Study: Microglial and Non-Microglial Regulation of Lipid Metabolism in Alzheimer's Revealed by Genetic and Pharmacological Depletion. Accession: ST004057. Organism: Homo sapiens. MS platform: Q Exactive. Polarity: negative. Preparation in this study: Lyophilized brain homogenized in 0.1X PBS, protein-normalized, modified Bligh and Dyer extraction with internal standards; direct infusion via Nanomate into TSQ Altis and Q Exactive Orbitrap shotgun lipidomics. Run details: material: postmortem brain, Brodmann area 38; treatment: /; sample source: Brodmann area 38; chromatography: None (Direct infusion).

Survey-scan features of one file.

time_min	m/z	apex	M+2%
0.78	878.596	6.9e4	-
0.78	699.490	6.7e4	-
0.78	605.366	6.4e4	-
0.79	834.521	7.6e6	-
0.79	678.428	6.5e6	9
0.79	788.537	5.2e6	12
0.79	885.541	4.7e6	-
0.79	838.552	1.6e6	14
0.79	786.522	1.4e6	-
0.79	888.615	1.1e6	24
0.79	778.507	9.3e5	6
0.79	694.468	8.2e5	4
0.79	810.521	6.8e5	-
0.79	619.410	5.1e5	-
0.79	848.536	4.9e5	15
0.79	812.538	4.2e5	-
0.79	906.626	4.1e5	-
0.79	904.610	3.3e5	-
0.79	902.631	3.3e5	27
0.79	814.554	3.1e5	-
0.79	760.506	2.9e5	22
0.79	824.537	2.9e5	14
0.79	884.529	2.9e5	-
0.79	858.514	2.8e5	-
0.79	916.647	2.8e5	14
0.79	736.479	2.7e5	-
0.79	816.569	2.6e5	-
0.79	600.507	2.5e5	30
0.79	808.542	2.5e5	12
0.79	832.542	2.5e5	-
0.79	973.775	2.3e5	-
0.79	724.479	2.0e5	-
0.79	784.542	1.9e5	-
0.79	818.526	1.8e5	-
0.79	557.058	1.8e5	-
0.79	725.487	1.7e5	-
0.79	673.475	1.5e5	-
0.79	852.568	1.5e5	-
0.79	892.610	1.5e5	-
0.79	832.506	1.5e5	-
